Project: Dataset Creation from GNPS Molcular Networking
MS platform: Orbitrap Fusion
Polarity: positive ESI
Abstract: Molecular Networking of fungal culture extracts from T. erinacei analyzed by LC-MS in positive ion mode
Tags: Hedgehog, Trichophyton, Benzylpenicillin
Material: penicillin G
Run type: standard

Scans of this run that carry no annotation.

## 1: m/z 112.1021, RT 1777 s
[57.954   7; 69.043   2; 71.055   20; 83.036   10; 85.073   100]

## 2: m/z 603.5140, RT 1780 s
[245.169   37; 247.312   35; 263.263   100; 265.311   50; 266.215   34; 267.159   40; 319.325   84; 339.239   44; 341.310   94; 529.472   30]

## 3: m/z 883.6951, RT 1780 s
[525.419   11; 543.484   9; 545.412   6; 599.466   100; 600.443   30; 601.508   25; 603.487   8; 771.698   7; 865.629   27; 866.649   8]

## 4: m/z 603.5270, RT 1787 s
[245.242   61; 263.244   99; 265.241   87; 267.273   48; 319.254   81; 339.388   31; 340.291   31; 341.295   100; 529.538   45; 546.540   29]

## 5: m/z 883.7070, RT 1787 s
[341.300   7; 525.400   12; 543.466   10; 599.480   100; 600.466   24; 601.469   25; 603.500   10; 771.618   10; 865.642   24; 866.679   11]

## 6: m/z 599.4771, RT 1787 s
[263.209   59; 264.152   20; 317.189   30; 319.242   63; 337.274   47; 507.374   23; 525.434   69; 526.429   22; 543.409   100; 544.395   34]

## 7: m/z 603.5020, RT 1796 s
[245.183   35; 263.258   97; 264.121   26; 265.238   53; 267.014   33; 319.300   75; 320.219   32; 339.211   32; 341.294   100; 529.456   50]

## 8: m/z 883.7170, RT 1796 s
[525.425   12; 543.489   8; 599.462   100; 600.456   28; 601.491   20; 603.442   7; 615.443   4; 757.547   5; 865.670   24; 866.605   10]

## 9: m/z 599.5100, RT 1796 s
[245.225   23; 263.196   34; 319.182   59; 337.239   42; 507.369   37; 525.431   54; 526.361   39; 543.474   100; 544.455   18; 581.445   22]

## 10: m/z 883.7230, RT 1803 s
[341.277   7; 525.461   13; 543.450   11; 599.468   100; 600.486   29; 601.505   19; 603.497   9; 771.563   8; 865.646   26; 866.672   12]

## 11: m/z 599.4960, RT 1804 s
[245.193   27; 263.249   43; 317.261   29; 319.236   49; 337.259   41; 507.360   16; 525.437   53; 526.501   21; 543.404   100; 544.373   21]

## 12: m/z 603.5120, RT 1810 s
[245.300   32; 263.205   90; 264.219   25; 265.277   69; 267.252   38; 319.243   92; 341.267   100; 342.242   23; 529.418   62; 546.399   34]

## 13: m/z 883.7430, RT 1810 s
[525.464   15; 543.437   9; 599.423   100; 600.428   38; 601.483   17; 603.483   9; 757.636   6; 771.580   7; 865.692   23; 866.687   11]

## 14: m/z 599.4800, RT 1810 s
[245.242   46; 263.263   78; 317.277   57; 319.292   90; 337.213   62; 507.399   26; 525.433   100; 543.462   94; 544.367   31; 581.595   26]

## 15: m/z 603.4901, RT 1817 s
[245.260   42; 247.200   23; 263.211   100; 265.215   55; 267.214   39; 319.196   92; 320.195   30; 339.290   21; 341.305   92; 529.356   21]

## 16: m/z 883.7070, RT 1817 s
[525.455   13; 543.495   11; 599.485   100; 600.502   32; 601.510   14; 603.495   10; 615.466   6; 785.532   6; 865.656   25; 866.757   11]

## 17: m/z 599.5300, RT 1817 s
[245.170   37; 263.239   73; 317.252   34; 319.243   85; 337.288   70; 507.401   32; 525.434   63; 526.450   32; 543.459   100; 544.480   44]

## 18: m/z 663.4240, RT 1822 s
[495.214   5; 551.300   39; 552.278   7; 606.710   2; 607.351   100; 608.385   13]

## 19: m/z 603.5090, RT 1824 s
[245.220   36; 247.191   22; 263.231   100; 264.153   18; 265.293   35; 267.291   32; 319.242   63; 320.269   18; 341.264   87; 529.414   30]

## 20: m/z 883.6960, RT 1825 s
[525.416   10; 543.437   11; 599.473   100; 600.500   24; 601.537   17; 603.491   10; 771.607   7; 785.622   6; 865.749   26; 866.677   9]

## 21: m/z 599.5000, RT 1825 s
[245.139   22; 263.257   73; 317.240   38; 319.303   60; 337.233   47; 507.467   39; 525.480   44; 543.434   100; 544.552   28; 581.486   20]

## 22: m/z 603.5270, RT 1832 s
[245.224   50; 263.211   99; 265.214   47; 267.260   69; 319.254   76; 320.292   29; 339.270   38; 341.336   100; 529.485   29; 546.404   22]

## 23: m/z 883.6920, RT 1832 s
[525.470   14; 543.435   10; 599.438   100; 600.468   22; 601.494   22; 603.476   11; 771.522   7; 785.687   6; 865.649   23; 866.742   9]

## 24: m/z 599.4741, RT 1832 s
[245.214   30; 263.253   50; 319.219   57; 320.267   24; 337.256   43; 339.226   23; 507.417   22; 525.448   58; 543.445   100; 544.481   35]

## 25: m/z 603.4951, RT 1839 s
[245.258   26; 263.226   97; 264.136   23; 265.196   77; 267.258   55; 319.233   100; 339.329   31; 341.298   86; 342.374   23; 529.468   38]

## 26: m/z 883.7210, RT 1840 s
[341.274   6; 525.454   11; 543.476   12; 599.508   100; 600.510   24; 601.466   18; 603.492   10; 771.556   6; 865.720   23; 866.739   11]

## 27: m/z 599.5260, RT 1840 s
[245.206   26; 263.252   44; 317.262   25; 319.270   64; 337.340   37; 507.478   25; 525.400   52; 543.427   100; 544.371   35; 581.481   30]

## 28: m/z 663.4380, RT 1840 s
[495.207   3; 551.287   46; 552.281   11; 606.203   3; 607.350   100; 608.356   18]

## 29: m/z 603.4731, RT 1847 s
[245.233   26; 263.250   100; 264.135   22; 265.212   48; 267.221   18; 319.253   32; 335.186   20; 341.292   86; 528.443   15; 529.506   25]

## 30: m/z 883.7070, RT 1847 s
[525.474   15; 543.448   6; 599.428   100; 600.500   37; 601.418   16; 605.575   7; 771.665   8; 785.755   7; 799.748   6; 865.718   31]
